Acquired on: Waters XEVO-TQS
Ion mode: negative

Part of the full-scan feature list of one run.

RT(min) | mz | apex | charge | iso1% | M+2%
9.31 | 134.322 | 7.2e6 | - | - | -
9.31 | 226.982 | 6.7e6 | - | - | -
9.31 | 255.733 | 6.5e6 | - | - | -
9.31 | 137.139 | 6.0e6 | - | - | -
9.31 | 136.371 | 5.8e6 | - | - | -
9.31 | 136.435 | 5.8e6 | - | - | -
9.31 | 255.925 | 5.4e6 | - | - | -
9.31 | 257.846 | 4.9e6 | - | - | -
9.31 | 135.282 | 4.8e6 | - | - | -
9.31 | 136.499 | 4.5e6 | - | - | -
9.31 | 137.204 | 3.6e6 | - | - | -
9.35 | 233.066 | 9.5e6 | - | - | -
9.35 | 175.306 | 9.2e6 | - | - | -
9.35 | 137.011 | 8.6e6 | - | - | -
9.35 | 136.947 | 8.4e6 | - | - | -
9.35 | 147.258 | 8.3e6 | - | - | -
9.35 | 234.987 | 8.2e6 | - | - | -
9.35 | 234.859 | 7.7e6 | - | - | -
9.35 | 136.691 | 7.7e6 | - | - | -
9.35 | 255.605 | 7.5e6 | - | - | -
9.35 | 234.666 | 7.5e6 | - | - | -
9.35 | 255.669 | 7.4e6 | - | - | -
9.35 | 230.696 | 7.2e6 | - | - | -
9.35 | 136.883 | 7.1e6 | - | - | -
9.35 | 160.129 | 6.8e6 | - | - | -
9.35 | 257.654 | 6.3e6 | - | - | -
9.35 | 234.538 | 6.0e6 | - | - | -
9.35 | 146.425 | 5.9e6 | - | - | -
9.35 | 234.282 | 5.9e6 | - | - | -
9.35 | 257.590 | 5.7e6 | - | - | -
9.35 | 257.974 | 5.6e6 | - | - | -
9.35 | 257.718 | 5.5e6 | - | - | -
9.35 | 232.233 | 5.3e6 | - | - | -
9.35 | 230.632 | 5.0e6 | - | - | -
9.35 | 257.462 | 4.8e6 | - | - | -
9.35 | 253.492 | 4.7e6 | - | - | -
9.35 | 253.556 | 4.6e6 | - | - | -
9.35 | 159.361 | 4.5e6 | - | - | -
9.35 | 161.730 | 4.5e6 | - | - | -
9.35 | 253.684 | 4.1e6 | - | - | -
9.35 | 253.620 | 4.1e6 | - | - | -
9.35 | 258.102 | 4.1e6 | - | - | -
9.35 | 135.923 | 4.0e6 | - | - | -
9.35 | 233.194 | 3.4e6 | - | - | -
9.35 | 278.721 | 3.2e6 | - | - | -
9.35 | 236.459 | 3.2e6 | - | - | -
9.35 | 253.364 | 3.1e6 | - | - | -
9.35 | 257.334 | 3.1e6 | - | - | -
9.35 | 136.307 | 3.1e6 | - | - | -
9.35 | 237.036 | 3.0e6 | - | - | -
9.38 | 159.745 | 8.9e6 | - | - | -
9.38 | 160.001 | 8.8e6 | - | - | -
9.38 | 159.873 | 8.7e6 | - | - | -
9.38 | 159.809 | 8.3e6 | - | - | -
9.38 | 160.065 | 7.5e6 | - | - | -
9.38 | 159.553 | 7.3e6 | - | - | -
9.38 | 159.681 | 7.2e6 | - | - | -
9.38 | 234.795 | 7.2e6 | - | - | -
9.38 | 159.617 | 7.0e6 | - | - | -
9.38 | 159.489 | 6.9e6 | - | - | -
9.38 | 235.051 | 6.4e6 | - | - | -
9.38 | 336.796 | 5.9e6 | - | - | -
9.38 | 161.858 | 5.9e6 | - | - | -
9.38 | 159.425 | 5.8e6 | - | - | -
9.38 | 257.910 | 5.5e6 | - | - | -
9.38 | 161.922 | 5.5e6 | - | - | -
9.38 | 161.666 | 5.4e6 | - | - | -
9.38 | 160.193 | 5.3e6 | - | - | -
9.38 | 161.602 | 5.3e6 | - | - | -
9.38 | 161.794 | 5.3e6 | - | - | -
9.38 | 336.604 | 5.3e6 | - | - | -
9.38 | 257.782 | 5.1e6 | - | - | -
9.38 | 161.986 | 4.4e6 | - | - | -
9.38 | 235.115 | 4.4e6 | - | - | -
9.38 | 253.876 | 4.3e6 | - | - | -
9.38 | 257.526 | 4.2e6 | - | - | -
9.38 | 240.814 | 4.1e6 | - | - | -
9.38 | 207.964 | 4.0e6 | - | - | -
9.38 | 257.398 | 3.9e6 | - | - | -
9.38 | 147.322 | 3.6e6 | - | - | -
9.38 | 241.070 | 3.5e6 | - | - | -
9.38 | 160.257 | 3.5e6 | - | - | -
9.38 | 240.493 | 3.4e6 | - | - | -
9.38 | 241.006 | 3.4e6 | - | - | -
9.38 | 225.254 | 3.3e6 | - | - | -
9.38 | 240.942 | 3.1e6 | - | - | -
9.38 | 240.686 | 3.1e6 | - | - | -
9.38 | 236.651 | 3.0e6 | - | - | -
9.38 | 136.115 | 2.3e6 | - | - | -
9.38 | 259.895 | 2.0e6 | - | - | -
9.38 | 322.902 | 1.9e6 | - | - | -
9.41 | 232.938 | 9.9e6 | - | - | -
9.41 | 232.425 | 8.9e6 | - | - | -
9.41 | 234.923 | 8.1e6 | - | - | -
9.41 | 234.731 | 7.8e6 | - | - | -
9.41 | 174.409 | 6.0e6 | - | - | -
9.41 | 234.346 | 5.8e6 | - | - | -
9.41 | 233.130 | 5.6e6 | - | - | -
9.41 | 230.504 | 5.4e6 | - | - | -
9.41 | 230.440 | 4.7e6 | - | - | -
